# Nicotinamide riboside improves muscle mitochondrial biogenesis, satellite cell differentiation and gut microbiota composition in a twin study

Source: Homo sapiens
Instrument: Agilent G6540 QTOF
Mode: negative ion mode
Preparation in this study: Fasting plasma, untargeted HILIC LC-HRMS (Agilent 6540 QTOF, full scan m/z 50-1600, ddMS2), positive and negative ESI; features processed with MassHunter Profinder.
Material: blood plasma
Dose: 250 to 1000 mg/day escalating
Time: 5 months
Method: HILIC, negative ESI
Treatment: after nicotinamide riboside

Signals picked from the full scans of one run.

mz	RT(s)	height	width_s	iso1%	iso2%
556.990	224	9.4e2	9	-	-
492.991	224	9.3e2	7	-	-
412.993	225	1.1e3	13	-	-
244.990	225	9.9e2	10	-	-
623.001	225	9.1e2	10	-	-
302.989	225	1.2e3	16	-	-
544.998	225	1.1e3	44	-	-
250.994	225	9.8e2	35	-	-
823.002	225	9.7e2	10	-	-
410.992	225	8.6e2	5	-	-
550.996	226	1.1e3	25	-	-
370.997	226	1.1e3	20	-	-
637.002	226	9.7e2	52	-	-
316.997	226	9.2e2	5	-	-
274.991	226	8.1e2	5	-	-
482.997	227	1.2e3	36	-	-
484.994	227	1.1e3	33	-	-
583.000	227	1.0e3	37	-	-
566.994	227	9.4e2	18	-	-
230.989	227	9.1e2	28	-	-
306.999	227	9.7e2	10	-	-
731.002	227	9.4e2	12	-	-
659.000	227	9.3e2	16	-	-
376.995	227	9.2e2	4	-	-
536.994	227	8.7e2	4	-	-
753.003	227	8.6e2	24	-	-
592.994	227	8.4e2	9	-	-
563.000	227	8.1e2	13	-	-
505.001	228	1.2e3	25	-	-
631.003	228	9.5e2	40	-	-
570.993	228	9.3e2	4	-	-
632.993	228	8.8e2	9	-	-
712.996	228	8.2e2	6	-	-
314.989	229	1.1e3	4	-	-
839.005	229	8.5e2	49	-	-
240.990	229	1.0e3	9	-	-
598.996	229	8.5e2	13	-	-
855.008	229	8.1e2	20	-	-
478.994	229	8.1e2	12	-	-
218.989	230	1.2e3	17	-	-
426.990	230	1.0e3	4	-	-
396.992	230	9.7e2	26	-	-
571.003	230	9.5e2	4	-	-
256.990	230	8.2e2	9	-	-
538.997	230	8.1e2	9	-	-
569.002	231	1.1e3	29	-	-
603.001	231	1.1e3	16	-	-
322.997	231	1.1e3	12	-	-
705.004	231	9.8e2	10	-	-
360.994	231	9.6e2	9	-	-
314.994	232	1.0e3	4	-	-
274.994	232	1.0e3	24	-	-
354.993	232	9.6e2	13	-	-
622.993	232	9.3e2	5	-	-
192.989	232	8.5e2	19	-	-
414.997	232	8.3e2	14	-	-
494.987	232	8.1e2	6	-	-
426.997	232	1.1e3	6	-	-
743.009	232	9.5e2	15	-	-
170.944	232	8.4e2	33	-	-
438.997	233	1.1e3	34	-	-
480.996	233	1.1e3	32	-	-
751.005	233	8.6e2	46	-	-
717.001	233	8.4e2	29	-	-
711.006	233	8.3e2	15	-	-
565.000	233	1.1e3	21	-	-
455.005	233	1.1e3	8	-	-
434.993	234	1.2e3	8	-	-
450.990	234	1.1e3	7	-	-
681.002	234	9.0e2	13	-	-
498.994	234	8.3e2	3	-	-
759.007	234	8.2e2	48	-	-
320.997	234	8.1e2	17	-	-
470.995	235	1.2e3	48	-	-
416.998	235	1.1e3	13	-	-
372.995	235	1.0e3	16	-	-
679.003	235	1.0e3	61	-	-
815.003	235	9.4e2	10	-	-
344.986	235	1.3e3	10	-	-
334.994	235	1.1e3	19	-	-
298.995	235	1.1e3	32	-	-
552.999	235	1.0e3	25	-	-
714.997	235	1.0e3	21	-	-
306.995	235	9.0e2	6	-	-
634.998	235	8.6e2	12	-	-
380.998	235	8.2e2	6	-	-
766.995	235	8.0e2	6	-	-
476.989	236	1.1e3	9	-	-
715.006	236	9.2e2	17	-	-
702.995	236	8.9e2	9	-	-
292.988	236	8.3e2	13	-	-
646.999	236	8.2e2	2	-	-
537.002	236	1.1e3	9	-	-
354.986	236	9.7e2	7	-	-
666.997	236	9.5e2	13	-	-
118.993	236	9.3e2	46	-	-
304.987	236	9.3e2	4	-	-
697.003	236	9.2e2	49	-	-
657.003	236	8.7e2	41	-	-
336.989	237	1.2e3	9	-	-
384.993	237	1.1e3	20	-	-
530.999	237	1.1e3	49	-	-
388.993	237	1.0e3	15	-	-
610.999	237	9.4e2	13	-	-
558.995	237	9.2e2	27	-	-
310.991	237	9.0e2	9	-	-
927.007	237	8.8e2	47	-	-
362.993	237	8.5e2	6	-	-
672.989	237	8.2e2	4	-	-
288.994	237	8.0e2	12	-	-
452.995	238	1.2e3	7	-	-
613.001	238	1.1e3	67	-	-
456.995	238	1.1e3	40	-	-
677.003	238	1.1e3	40	-	-
486.996	238	1.1e3	10	-	-
707.003	238	1.0e3	28	-	-
732.999	238	1.0e3	31	-	-
578.995	238	9.5e2	13	-	-
619.000	238	9.4e2	7	-	-
765.003	238	8.0e2	11	-	-
368.990	238	1.2e3	21	-	-
567.003	238	1.1e3	11	-	-
528.994	238	1.0e3	5	-	-
460.996	238	9.8e2	29	-	-
652.997	238	8.9e2	8	-	-
775.004	238	7.9e2	31	-	-
609.002	239	9.8e2	11	-	-
352.990	239	9.8e2	10	-	-
626.995	239	8.4e2	12	-	-
735.005	239	7.9e2	15	-	-
346.996	240	1.2e3	53	-	-
420.995	240	1.1e3	34	-	-
643.001	240	1.0e3	26	-	-
398.997	240	8.8e2	20	-	-
424.992	240	8.6e2	3	-	-
522.998	240	1.1e3	45	-	-
600.993	240	1.1e3	13	-	-
547.002	240	1.0e3	13	-	-
632.990	240	9.6e2	4	-	-
226.992	240	9.3e2	4	-	-
500.991	240	9.0e2	5	-	-
629.002	241	9.7e2	57	-	-
341.000	241	9.6e2	2	-	-
322.997	241	9.6e2	3	-	-
571.001	241	9.2e2	4	-	-
560.997	241	8.6e2	23	-	-
386.988	241	1.2e3	13	-	-
638.996	241	1.1e3	20	-	-
520.998	241	1.1e3	68	-	-
648.998	241	8.8e2	23	-	-
434.993	241	8.6e2	5	-	-
721.003	241	8.6e2	39	-	-
570.994	241	8.5e2	13	-	-
228.991	241	8.5e2	30	-	-
290.995	241	8.0e2	5	-	-
314.993	242	1.1e3	15	-	-
518.997	242	1.0e3	21	-	-
633.000	242	9.9e2	26	-	-
807.014	242	9.8e2	10	-	-
430.997	242	9.5e2	14	-	-
811.000	242	9.5e2	26	-	-
729.003	242	9.3e2	34	-	-
779.004	242	8.4e2	36	-	-
338.995	243	1.2e3	23	-	-
731.001	243	1.1e3	18	-	-
449.003	243	1.1e3	9	-	-
529.003	243	9.4e2	4	-	-
664.999	243	9.2e2	27	-	-
559.003	243	8.8e2	9	-	-
588.994	243	8.6e2	31	-	-
272.995	243	8.0e2	10	-	-
528.997	243	1.0e3	26	-	-
430.992	243	9.9e2	7	-	-
318.991	243	9.6e2	8	-	-
399.002	243	9.3e2	15	-	-
647.000	243	9.1e2	34	-	-
799.004	243	8.4e2	26	-	-
548.998	244	1.1e3	35	-	-
510.999	244	1.1e3	53	-	-
526.991	244	1.0e3	7	-	-
396.996	244	1.0e3	5	-	-
623.004	244	9.9e2	2	-	-
757.000	244	8.7e2	21	-	-
478.999	244	8.7e2	13	-	-
792.999	244	8.6e2	13	-	-
461.001	244	8.4e2	7	-	-
873.005	244	8.1e2	43	-	-
512.994	244	1.1e3	5	-	-
488.999	244	1.1e3	6	-	-
478.991	244	1.0e3	4	-	-
680.994	244	9.9e2	12	-	-
562.999	244	9.5e2	21	-	-
694.998	244	9.3e2	6	-	-
581.001	244	9.0e2	11	-	-
587.001	244	8.9e2	18	-	-
496.998	244	8.9e2	18	-	-
827.004	244	8.1e2	26	-	-
418.988	245	1.1e3	6	-	-
462.995	245	1.1e3	35	-	-
432.997	245	1.1e3	28	-	-
546.994	245	1.0e3	18	-	-
524.996	245	9.8e2	32	-	-
669.000	245	9.5e2	12	-	-
658.999	245	8.5e2	7	-	-
242.987	245	8.2e2	3	-	-
891.005	245	8.0e2	25	-	-
344.987	246	1.3e3	17	-	-
502.994	246	1.0e3	7	-	-
392.987	246	9.4e2	6	-	-
685.000	246	9.3e2	46	-	-
410.996	246	9.2e2	26	-	-
912.997	246	8.7e2	6	-	-
837.008	246	8.3e2	13	-	-
761.002	246	8.1e2	42	-	-
312.990	246	1.0e3	13	-	-
797.010	246	1.0e3	12	-	-
734.995	246	9.3e2	4	-	-
899.006	246	9.0e2	37	-	-
414.995	246	8.6e2	9	-	-
498.999	246	8.2e2	12	-	-
306.995	247	1.1e3	8	-	-
619.007	247	9.6e2	6	-	-
316.990	247	9.0e2	21	-	-
436.993	247	8.7e2	17	-	-
813.004	247	8.6e2	24	-	-
803.003	247	8.6e2	28	-	-
592.998	247	8.5e2	45	-	-
769.005	247	8.1e2	18	-	-
458.992	247	1.2e3	24	-	-
468.995	247	1.1e3	27	-	-
634.998	247	1.0e3	7	-	-
380.990	247	9.5e2	12	-	-
699.007	247	9.2e2	14	-	-
875.004	247	9.1e2	9	-	-
442.992	247	8.2e2	21	-	-
406.992	248	1.1e3	15	-	-
476.995	248	1.0e3	13	-	-
558.993	248	1.0e3	5	-	-
691.003	248	1.0e3	20	-	-
564.999	248	1.0e3	27	-	-
698.997	248	9.7e2	13	-	-
256.986	248	9.6e2	8	-	-
767.001	248	8.9e2	15	-	-
360.995	248	8.6e2	12	-	-
889.010	248	8.1e2	9	-	-
536.999	249	1.2e3	12	-	-
433.002	249	1.2e3	5	-	-
340.999	249	1.1e3	22	-	-
450.992	249	1.1e3	4	-	-
370.990	249	1.0e3	6	-	-
526.999	249	1.0e3	26	-	-
749.004	249	9.9e2	35	-	-
453.000	249	9.4e2	3	-	-
615.001	249	9.1e2	30	-	-
342.990	249	9.0e2	4	-	-
709.002	249	8.7e2	17	-	-
561.003	249	8.6e2	9	-	-
505.000	249	1.2e3	8	-	-
464.995	249	1.2e3	14	-	-
314.990	249	1.2e3	6	-	-
514.999	249	1.1e3	40	-	-
352.994	249	1.1e3	12	-	-
448.998	249	1.1e3	29	-	-
650.998	249	1.0e3	13	-	-
705.002	249	9.2e2	11	-	-
719.004	249	9.2e2	32	-	-
681.004	249	9.0e2	12	-	-
727.004	249	8.9e2	42	-	-
702.999	249	8.7e2	15	-	-
542.998	249	8.7e2	29	-	-
817.001	249	8.2e2	5	-	-
597.002	250	1.2e3	25	-	-
554.999	250	1.1e3	42	-	-
644.999	250	1.1e3	47	-	-
431.000	250	1.0e3	10	-	-
532.997	250	1.0e3	57	-	-
426.990	250	1.0e3	22	-	-
602.996	250	9.3e2	33	-	-
316.996	250	8.6e2	9	-	-
640.993	250	8.3e2	7	-	-
771.003	250	8.2e2	40	-	-
783.011	250	8.0e2	6	-	-
867.012	250	7.9e2	17	-	-
318.989	251	1.2e3	13	-	-
506.995	251	1.1e3	31	-	-
617.002	251	1.1e3	13	-	-
572.993	251	1.1e3	7	-	-
230.988	251	1.1e3	33	-	-
478.999	251	1.0e3	15	-	-
494.995	251	1.0e3	25	-	-
304.988	251	9.8e2	11	-	-
833.004	251	9.1e2	47	-	-
689.003	251	8.5e2	33	-	-
851.006	251	8.1e2	23	-	-
801.011	251	8.0e2	10	-	-
500.996	251	1.2e3	48	-	-
386.994	251	1.2e3	34	-	-
379.000	251	1.0e3	15	-	-
538.994	251	1.0e3	24	-	-
573.000	251	1.0e3	32	-	-
420.999	251	1.0e3	6	-	-
781.002	251	9.9e2	21	-	-
486.999	251	9.7e2	14	-	-
333.001	251	9.2e2	10	-	-
575.001	251	9.2e2	10	-	-
841.008	251	8.0e2	39	-	-
687.005	252	1.2e3	23	-	-
434.998	252	1.1e3	37	-	-
417.001	252	1.1e3	5	-	-
336.992	252	1.1e3	10	-	-
590.993	252	1.1e3	15	-	-
819.007	252	9.8e2	17	-	-
419.000	252	9.5e2	5	-	-
764.996	252	8.7e2	10	-	-
493.005	252	8.7e2	4	-	-
736.995	252	8.6e2	7	-	-
364.993	252	8.5e2	12	-	-
675.004	252	8.5e2	21	-	-
779.008	252	8.1e2	23	51	-
741.010	252	8.0e2	8	-	-
466.996	252	1.2e3	42	-	-
516.995	252	1.2e3	22	-	-
454.999	252	1.2e3	28	-	-
382.997	252	1.1e3	39	-	-
322.993	252	9.7e2	6	-	-
745.002	252	9.6e2	11	-	-
342.987	252	9.5e2	7	-	-
558.996	252	9.4e2	21	-	-
534.991	252	9.3e2	4	-	-
711.006	252	8.9e2	21	-	-
751.007	252	8.2e2	18	-	-
666.994	252	8.2e2	7	-	-
847.005	252	8.0e2	9	-	-
244.990	253	1.3e3	9	-	-
180.990	253	1.1e3	23	-	-
630.999	253	1.1e3	23	-	-
601.001	253	1.0e3	37	-	-
450.999	253	1.0e3	8	-	-
671.000	253	1.0e3	26	-	-
489.002	253	9.6e2	3	-	-
444.998	253	8.9e2	4	-	-
715.000	253	8.6e2	18	-	-
224.996	253	8.5e2	24	-	-
372.998	253	8.4e2	6	-	-
543.005	253	8.0e2	7	-	-
404.998	254	1.2e3	16	-	-
551.000	254	1.1e3	29	-	-
624.998	254	1.1e3	22	-	-
438.999	254	1.1e3	15	-	-
512.999	254	1.0e3	50	-	-
522.997	254	1.0e3	11	-	-
661.002	254	1.0e3	60	-	-
412.993	254	9.9e2	10	-	-
394.997	254	9.6e2	6	-	-
292.987	254	9.6e2	13	-	-
398.994	254	9.2e2	4	-	-
388.997	254	9.1e2	14	-	-
723.001	254	9.0e2	23	-	-
288.993	254	8.9e2	9	-	-
286.995	254	8.7e2	4	-	-
626.995	254	8.6e2	12	-	-
775.003	254	8.0e2	23	-	-
753.011	254	1.1e3	7	-	-
400.999	254	9.6e2	3	-	-
578.998	254	8.7e2	23	-	-
406.998	255	1.1e3	9	-	-
650.998	255	1.0e3	8	-	-
761.006	255	8.8e2	18	-	-
713.003	255	1.1e3	40	-	-
777.007	255	9.4e2	20	-	-
428.999	255	8.7e2	5	-	-
418.991	255	8.3e2	7	-	-
767.009	255	8.0e2	12	-	-
452.993	256	1.2e3	7	-	-
693.001	256	8.0e2	20	-	-
618.997	257	1.0e3	4	-	-
670.993	257	9.9e2	5	-	-
442.997	257	9.7e2	18	-	-
707.002	257	8.0e2	21	-	-
594.992	257	8.7e2	7	-	-
623.000	258	1.1e3	15	-	-
608.999	258	9.1e2	20	-	-
296.998	258	8.8e2	10	-	-
396.991	258	8.9e2	10	-	-
567.002	258	8.2e2	6	-	-
705.009	258	8.0e2	7	-	-
406.994	259	1.1e3	21	-	-
502.995	259	9.5e2	17	-	-
556.995	259	9.5e2	10	-	-
304.987	259	9.2e2	10	-	-
262.996	259	8.9e2	13	-	-
474.991	259	8.2e2	6	-	-
794.992	259	8.1e2	12	-	-
514.995	260	1.0e3	10	-	-
544.995	260	9.2e2	19	-	-
659.000	260	8.5e2	10	-	-
627.004	260	8.3e2	17	-	-
338.997	260	1.1e3	21	-	-
240.992	260	9.9e2	12	-	-
362.993	260	9.2e2	24	-	-
